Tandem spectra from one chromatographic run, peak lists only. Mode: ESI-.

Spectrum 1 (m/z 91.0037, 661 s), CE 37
| m/z | rel. int. |
|---|---|
| 68.650 | 141 |
| 69.929 | 138 |
| 71.082 | 999 |
| 78.301 | 120 |

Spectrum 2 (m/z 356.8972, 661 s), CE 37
| m/z | rel. int. |
|---|---|
| 59.354 | 35 |
| 60.594 | 37 |
| 62.334 | 36 |
| 63.214 | 39 |
| 66.106 | 38 |
| 68.576 | 46 |
| 72.435 | 81 |
| 78.772 | 46 |
| 126.905 | 999 |
| 217.190 | 43 |

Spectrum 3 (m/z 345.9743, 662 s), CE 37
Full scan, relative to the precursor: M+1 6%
| m/z | rel. int. |
|---|---|
| 55.008 | 481 |
| 100.946 | 999 |
| 171.122 | 477 |
| 204.179 | 460 |
| 210.236 | 470 |
| 254.984 | 562 |
| 335.036 | 548 |

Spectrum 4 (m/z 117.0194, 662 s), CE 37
| m/z | rel. int. |
|---|---|
| 50.572 | 124 |
| 65.368 | 136 |
| 72.163 | 267 |
| 73.030 | 999 |
| 117.021 | 486 |

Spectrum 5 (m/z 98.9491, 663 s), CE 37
| m/z | rel. int. |
|---|---|
| 82.954 | 42 |
| 98.949 | 999 |

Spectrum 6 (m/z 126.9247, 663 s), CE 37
| m/z | rel. int. |
|---|---|
| 126.905 | 999 |

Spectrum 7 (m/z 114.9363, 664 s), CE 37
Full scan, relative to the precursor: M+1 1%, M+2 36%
| m/z | rel. int. |
|---|---|
| 51.894 | 23 |
| 54.028 | 21 |
| 71.060 | 142 |
| 81.903 | 20 |
| 114.936 | 999 |

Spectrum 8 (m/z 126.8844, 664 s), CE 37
| m/z | rel. int. |
|---|---|
| 126.905 | 999 |
| 127.049 | 6 |

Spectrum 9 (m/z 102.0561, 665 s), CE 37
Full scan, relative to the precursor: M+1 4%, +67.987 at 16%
| m/z | rel. int. |
|---|---|
| 52.620 | 228 |
| 52.727 | 204 |
| 69.197 | 211 |
| 71.965 | 209 |
| 85.115 | 181 |
| 93.674 | 211 |
| 102.056 | 999 |

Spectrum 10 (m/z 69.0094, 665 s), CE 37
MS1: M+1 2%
| m/z | rel. int. |
|---|---|
| 53.136 | 151 |
| 65.202 | 141 |
| 67.249 | 146 |
| 69.009 | 999 |

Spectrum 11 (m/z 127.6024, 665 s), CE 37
| m/z | rel. int. |
|---|---|
| 57.339 | 897 |
| 75.271 | 910 |
| 124.172 | 999 |

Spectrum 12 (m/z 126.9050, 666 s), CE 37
| m/z | rel. int. |
|---|---|
| 126.905 | 999 |

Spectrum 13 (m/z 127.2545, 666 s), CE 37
| m/z | rel. int. |
|---|---|
| 126.905 | 999 |
| 127.048 | 5 |

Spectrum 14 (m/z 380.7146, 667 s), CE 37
| m/z | rel. int. |
|---|---|
| 126.905 | 999 |
| 380.715 | 126 |

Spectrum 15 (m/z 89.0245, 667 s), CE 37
| m/z | rel. int. |
|---|---|
| 54.034 | 223 |
| 54.473 | 219 |
| 59.441 | 216 |
| 68.997 | 229 |
| 71.590 | 206 |
| 72.560 | 393 |
| 89.025 | 999 |

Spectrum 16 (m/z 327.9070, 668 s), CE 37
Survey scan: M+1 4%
| m/z | rel. int. |
|---|---|
| 126.905 | 999 |

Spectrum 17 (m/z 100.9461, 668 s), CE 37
| m/z | rel. int. |
|---|---|
| 84.951 | 50 |
| 100.946 | 999 |

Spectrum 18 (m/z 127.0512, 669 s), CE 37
| m/z | rel. int. |
|---|---|
| 126.905 | 999 |

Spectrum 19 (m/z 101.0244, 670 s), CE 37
| m/z | rel. int. |
|---|---|
| 84.951 | 999 |

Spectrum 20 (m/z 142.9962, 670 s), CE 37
| m/z | rel. int. |
|---|---|
| 59.014 | 100 |
| 75.009 | 999 |
| 124.058 | 82 |

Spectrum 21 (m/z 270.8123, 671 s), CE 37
| m/z | rel. int. |
|---|---|
| 126.905 | 999 |

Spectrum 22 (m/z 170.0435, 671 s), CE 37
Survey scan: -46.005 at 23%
| m/z | rel. int. |
|---|---|
| 57.009 | 39 |
| 64.986 | 45 |
| 97.125 | 44 |
| 102.056 | 999 |

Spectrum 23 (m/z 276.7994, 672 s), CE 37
| m/z | rel. int. |
|---|---|
| 126.905 | 999 |
| 276.800 | 793 |

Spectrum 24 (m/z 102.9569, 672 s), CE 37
| m/z | rel. int. |
|---|---|
| 59.014 | 999 |
| 83.033 | 42 |

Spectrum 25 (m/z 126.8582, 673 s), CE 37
| m/z | rel. int. |
|---|---|
| 126.905 | 999 |

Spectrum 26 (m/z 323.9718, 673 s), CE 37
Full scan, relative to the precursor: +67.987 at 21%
| m/z | rel. int. |
|---|---|
| 126.905 | 999 |

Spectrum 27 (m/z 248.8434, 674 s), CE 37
| m/z | rel. int. |
|---|---|
| 98.949 | 999 |
| 112.985 | 46 |
| 126.905 | 92 |
| 248.843 | 174 |

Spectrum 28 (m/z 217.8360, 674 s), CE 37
| m/z | rel. int. |
|---|---|
| 62.967 | 37 |
| 68.083 | 36 |
| 72.037 | 86 |
| 106.090 | 37 |
| 126.905 | 513 |
| 217.836 | 999 |

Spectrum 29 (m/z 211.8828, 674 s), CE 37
| m/z | rel. int. |
|---|---|
| 59.088 | 35 |
| 126.905 | 999 |
| 211.883 | 60 |

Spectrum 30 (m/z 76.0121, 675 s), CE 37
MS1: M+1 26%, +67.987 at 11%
| m/z | rel. int. |
|---|---|
| 71.942 | 391 |
| 76.012 | 999 |

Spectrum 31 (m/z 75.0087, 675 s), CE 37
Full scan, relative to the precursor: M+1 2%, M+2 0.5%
| m/z | rel. int. |
|---|---|
| 72.993 | 81 |
| 75.009 | 999 |

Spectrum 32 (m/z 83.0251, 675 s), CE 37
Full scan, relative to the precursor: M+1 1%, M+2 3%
| m/z | rel. int. |
|---|---|
| 72.416 | 72 |
| 83.025 | 999 |

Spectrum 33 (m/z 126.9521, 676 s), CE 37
| m/z | rel. int. |
|---|---|
| 126.905 | 999 |

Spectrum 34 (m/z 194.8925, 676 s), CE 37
| m/z | rel. int. |
|---|---|
| 75.009 | 64 |
| 126.905 | 999 |
| 129.019 | 32 |
| 194.892 | 44 |

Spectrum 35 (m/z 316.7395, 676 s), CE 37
| m/z | rel. int. |
|---|---|
| 112.986 | 88 |
| 126.905 | 348 |
| 151.109 | 18 |
| 316.740 | 999 |

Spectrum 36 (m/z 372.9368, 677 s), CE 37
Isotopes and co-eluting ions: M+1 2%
| m/z | rel. int. |
|---|---|
| 126.905 | 999 |

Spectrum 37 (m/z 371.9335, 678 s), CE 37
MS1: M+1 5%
| m/z | rel. int. |
|---|---|
| 126.905 | 999 |

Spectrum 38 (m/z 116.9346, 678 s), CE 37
| m/z | rel. int. |
|---|---|
| 70.072 | 56 |
| 73.030 | 385 |
| 81.988 | 57 |
| 116.935 | 999 |

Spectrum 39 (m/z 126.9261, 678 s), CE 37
| m/z | rel. int. |
|---|---|
| 126.905 | 999 |

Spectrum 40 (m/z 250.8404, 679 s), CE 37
| m/z | rel. int. |
|---|---|
| 100.946 | 999 |
| 126.905 | 94 |
| 250.841 | 128 |

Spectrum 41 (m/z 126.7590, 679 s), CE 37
| m/z | rel. int. |
|---|---|
| 126.905 | 999 |
| 127.051 | 9 |

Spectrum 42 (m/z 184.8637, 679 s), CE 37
| m/z | rel. int. |
|---|---|
| 92.697 | 34 |
| 126.905 | 999 |
| 184.864 | 423 |

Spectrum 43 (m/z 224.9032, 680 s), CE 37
| m/z | rel. int. |
|---|---|
| 71.691 | 63 |
| 126.905 | 999 |
| 224.904 | 32 |

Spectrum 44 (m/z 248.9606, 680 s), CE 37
| m/z | rel. int. |
|---|---|
| 98.949 | 999 |
| 112.986 | 36 |
| 126.905 | 111 |

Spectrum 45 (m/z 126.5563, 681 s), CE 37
| m/z | rel. int. |
|---|---|
| 126.905 | 999 |
| 127.050 | 10 |

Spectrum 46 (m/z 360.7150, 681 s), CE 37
| m/z | rel. int. |
|---|---|
| 82.081 | 33 |
| 96.901 | 33 |
| 126.905 | 682 |
| 360.716 | 999 |

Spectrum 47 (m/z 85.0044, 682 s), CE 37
| m/z | rel. int. |
|---|---|
| 59.596 | 40 |
| 59.688 | 33 |
| 61.956 | 37 |
| 63.627 | 35 |
| 68.919 | 37 |
| 72.117 | 81 |
| 85.004 | 999 |

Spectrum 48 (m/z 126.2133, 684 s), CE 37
| m/z | rel. int. |
|---|---|
| 63.583 | 192 |
| 64.655 | 254 |
| 72.575 | 301 |
| 126.215 | 999 |

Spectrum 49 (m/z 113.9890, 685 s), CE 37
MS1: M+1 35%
| m/z | rel. int. |
|---|---|
| 60.424 | 783 |
| 110.484 | 999 |

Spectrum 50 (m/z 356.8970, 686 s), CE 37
| m/z | rel. int. |
|---|---|
| 72.436 | 35 |
| 126.905 | 999 |

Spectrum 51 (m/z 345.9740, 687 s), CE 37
| m/z | rel. int. |
|---|---|
| 52.500 | 156 |
| 74.707 | 200 |
| 75.442 | 209 |
| 98.109 | 173 |
| 98.436 | 189 |
| 100.946 | 999 |
| 158.055 | 175 |
| 187.252 | 196 |

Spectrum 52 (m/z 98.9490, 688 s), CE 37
| m/z | rel. int. |
|---|---|
| 82.954 | 50 |
| 98.949 | 999 |

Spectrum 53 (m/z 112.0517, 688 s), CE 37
| m/z | rel. int. |
|---|---|
| 51.591 | 137 |
| 55.146 | 135 |
| 60.444 | 136 |
| 81.050 | 134 |
| 88.553 | 140 |
| 97.020 | 121 |
| 112.052 | 999 |

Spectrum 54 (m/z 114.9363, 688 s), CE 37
| m/z | rel. int. |
|---|---|
| 57.367 | 15 |
| 60.651 | 17 |
| 72.840 | 30 |
| 114.936 | 999 |

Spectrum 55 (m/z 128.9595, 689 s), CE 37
| m/z | rel. int. |
|---|---|
| 72.255 | 999 |

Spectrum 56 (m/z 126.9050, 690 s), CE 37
| m/z | rel. int. |
|---|---|
| 126.905 | 999 |

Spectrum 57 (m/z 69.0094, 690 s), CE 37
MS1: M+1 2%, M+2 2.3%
| m/z | rel. int. |
|---|---|
| 56.943 | 150 |
| 69.009 | 999 |

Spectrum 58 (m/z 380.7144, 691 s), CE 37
| m/z | rel. int. |
|---|---|
| 126.905 | 999 |
| 380.715 | 105 |

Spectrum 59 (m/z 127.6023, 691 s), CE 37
| m/z | rel. int. |
|---|---|
| 54.482 | 897 |
| 62.745 | 931 |
| 62.795 | 796 |
| 74.718 | 999 |
| 77.506 | 868 |
| 77.631 | 863 |
| 111.345 | 901 |
| 124.723 | 922 |

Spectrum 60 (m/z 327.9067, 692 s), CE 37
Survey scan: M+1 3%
| m/z | rel. int. |
|---|---|
| 126.905 | 999 |

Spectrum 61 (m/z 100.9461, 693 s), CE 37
| m/z | rel. int. |
|---|---|
| 84.951 | 43 |
| 100.946 | 999 |

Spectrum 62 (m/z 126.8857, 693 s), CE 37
| m/z | rel. int. |
|---|---|
| 126.905 | 999 |
| 127.049 | 7 |

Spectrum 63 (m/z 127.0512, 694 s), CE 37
| m/z | rel. int. |
|---|---|
| 126.905 | 999 |

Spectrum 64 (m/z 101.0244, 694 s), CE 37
| m/z | rel. int. |
|---|---|
| 84.951 | 999 |

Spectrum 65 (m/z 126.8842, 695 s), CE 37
| m/z | rel. int. |
|---|---|
| 126.905 | 999 |
| 127.049 | 7 |

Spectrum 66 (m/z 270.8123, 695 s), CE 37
| m/z | rel. int. |
|---|---|
| 126.905 | 999 |

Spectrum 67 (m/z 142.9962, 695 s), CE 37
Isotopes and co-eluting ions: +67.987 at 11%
| m/z | rel. int. |
|---|---|
| 52.490 | 85 |
| 56.247 | 103 |
| 59.118 | 75 |
| 59.804 | 80 |
| 71.568 | 86 |
| 72.417 | 177 |
| 73.194 | 94 |
| 75.009 | 999 |
| 106.662 | 105 |

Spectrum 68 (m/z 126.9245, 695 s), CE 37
| m/z | rel. int. |
|---|---|
| 126.905 | 999 |

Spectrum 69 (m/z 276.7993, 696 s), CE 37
| m/z | rel. int. |
|---|---|
| 126.905 | 999 |
| 276.800 | 765 |

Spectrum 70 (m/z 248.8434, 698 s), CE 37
| m/z | rel. int. |
|---|---|
| 98.949 | 999 |
| 112.986 | 33 |
| 126.905 | 110 |
| 248.844 | 186 |

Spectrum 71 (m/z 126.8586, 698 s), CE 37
| m/z | rel. int. |
|---|---|
| 126.905 | 999 |
| 127.049 | 7 |

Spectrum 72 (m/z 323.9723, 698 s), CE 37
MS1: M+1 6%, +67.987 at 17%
| m/z | rel. int. |
|---|---|
| 126.905 | 999 |
| 251.951 | 39 |

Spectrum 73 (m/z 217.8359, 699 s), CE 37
| m/z | rel. int. |
|---|---|
| 57.321 | 27 |
| 65.239 | 23 |
| 72.036 | 57 |
| 82.375 | 25 |
| 108.715 | 25 |
| 111.660 | 23 |
| 126.905 | 399 |
| 152.741 | 25 |
| 161.524 | 24 |
| 175.589 | 27 |
| 217.836 | 999 |

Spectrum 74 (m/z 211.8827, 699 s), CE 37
| m/z | rel. int. |
|---|---|
| 89.361 | 31 |
| 126.905 | 999 |
| 211.883 | 37 |

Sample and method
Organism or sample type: Mus musculus
Instrument: Thermo Q Exactive Plus Orbitrap
Study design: Primary hepatocytes from GLS2 knockout and wild-type mice were compared after a glutamine-free period and 60 min of glutamine resupply. The aim was to find metabolite features altered by GLS2 loss and to test a retention time prediction model for identifying them.
Sample: treatment: 5 mM glutamine resupply after glutamine-free medium; genotype: wild type; time: 60 min after glutamine; material: primary hepatocytes; chromatography: Other; HILICpak VT50 2D column (150 mm x 2.0 mm, 5 µm particle size, Shodex, Japan)
Data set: GLS2KO vs WT mouse hepatocytes
